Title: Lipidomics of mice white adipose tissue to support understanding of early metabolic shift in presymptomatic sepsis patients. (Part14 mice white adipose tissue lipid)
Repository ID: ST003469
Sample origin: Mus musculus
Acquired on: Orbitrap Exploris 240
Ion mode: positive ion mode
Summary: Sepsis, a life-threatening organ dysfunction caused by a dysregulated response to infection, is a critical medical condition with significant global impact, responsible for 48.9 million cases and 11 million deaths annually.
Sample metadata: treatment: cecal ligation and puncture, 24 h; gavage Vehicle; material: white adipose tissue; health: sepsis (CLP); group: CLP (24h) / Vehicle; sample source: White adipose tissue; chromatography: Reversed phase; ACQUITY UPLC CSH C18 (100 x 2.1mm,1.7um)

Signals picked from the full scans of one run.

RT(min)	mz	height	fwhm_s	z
12.80	524.540	3.2e5	11	-
12.81	686.572	1.4e6	12	1
12.81	691.528	8.0e5	12	1
12.85	1045.296	3.2e5	13	-
12.86	681.484	1.1e6	18	-
12.88	819.280	4.7e5	14	-
12.91	665.510	1.4e6	17	1
12.91	1044.297	7.0e5	14	-
12.92	818.279	6.6e5	12	-
12.92	682.487	4.7e5	16	-
12.92	820.279	4.2e5	12	-
12.92	702.602	3.1e5	17	-
12.93	660.556	2.8e6	16	-
12.93	741.195	6.6e5	10	1
12.96	797.588	1.4e6	12	-
12.96	688.586	6.3e5	18	1
12.99	661.559	1.2e6	16	-
13.00	796.585	2.6e6	13	-
13.06	548.540	1.7e6	8	1
13.06	639.640	1.1e6	8	1
13.06	588.533	1.1e6	7	1
13.07	566.551	3.0e6	8	1
13.08	1012.268	1.7e6	5	1
13.08	838.633	1.1e6	10	1
13.08	991.185	3.1e5	4	1
13.09	697.481	1.1e6	5	1
13.09	708.511	9.2e5	12	-
13.09	1026.283	8.9e5	5	1
13.09	723.534	4.5e5	10	-
13.09	1005.167	3.9e5	5	1
13.10	1040.299	2.6e6	5	1
13.10	681.510	1.4e6	4	1
13.10	704.583	1.4e6	5	1
13.10	732.614	1.2e6	6	1
13.10	718.599	1.1e6	5	1
13.10	707.500	6.0e5	4	-
13.10	967.211	4.9e5	5	-
13.10	714.603	4.6e5	5	1
13.10	1072.233	4.3e5	4	1
13.11	812.671	1.5e6	8	1
13.11	1101.266	1.4e6	4	1
13.11	691.528	1.4e6	5	1
13.11	1100.266	1.3e6	5	-
13.11	968.211	6.9e5	4	-
13.11	1049.202	5.7e5	5	-
13.11	1104.262	5.3e5	5	-
13.11	970.209	3.6e5	4	1
13.12	908.238	1.2e6	5	1
13.12	864.647	7.9e5	10	-
13.12	990.235	5.5e5	7	-
13.13	730.574	9.4e5	6	-
13.13	550.556	8.2e5	4	1
13.13	720.553	6.7e5	5	-
13.13	1193.316	6.7e5	4	-
13.13	311.258	5.9e5	5	-
13.13	787.606	5.2e5	5	-
13.13	772.567	4.3e5	5	-
13.15	1191.317	6.7e5	4	-
13.15	770.565	6.2e5	3	-
13.15	510.523	6.1e5	4	-
13.15	1254.187	4.4e5	3	-
13.15	331.248	4.0e5	5	-
13.16	666.603	3.6e6	4	1
13.16	263.237	2.1e6	4	-
13.16	1203.046	2.0e6	3	1
13.16	654.547	1.4e6	5	1
13.16	728.560	8.7e5	5	1
13.16	1223.977	8.5e5	4	1
13.16	624.556	8.4e5	4	-
13.16	331.284	8.1e5	3	-
13.16	834.256	6.5e5	3	-
13.16	706.484	6.5e5	5	-
13.16	1256.188	6.3e5	3	-
13.17	757.227	3.0e6	4	1
13.17	677.466	2.3e6	5	1
13.17	1269.972	1.5e6	4	-
13.17	783.573	8.4e5	4	-
13.17	732.542	7.3e5	5	-
13.17	781.579	6.9e5	4	-
13.17	1058.255	5.3e5	4	1
13.17	1001.286	5.3e5	3	-
13.18	778.574	1.7e6	3	1
13.18	752.555	8.6e5	5	-
13.18	468.389	6.3e5	5	-
13.19	787.667	1.3e6	5	-
13.20	299.062	2.4e6	4	-
13.20	764.569	1.3e6	3	-
13.20	1097.236	9.8e5	3	-
13.21	1113.334	3.5e6	4	-
13.21	355.070	3.2e6	4	-
13.21	1093.236	2.4e6	3	1
13.21	359.028	2.3e6	5	-
13.21	805.591	1.6e6	4	-
13.21	268.978	1.5e6	4	-
13.21	1251.283	7.9e5	5	-
13.22	1039.270	3.3e6	3	-
13.22	967.209	3.2e6	5	1
13.22	761.652	2.2e6	6	-
13.22	1099.321	1.7e6	3	-
13.22	227.448	6.9e5	8	-
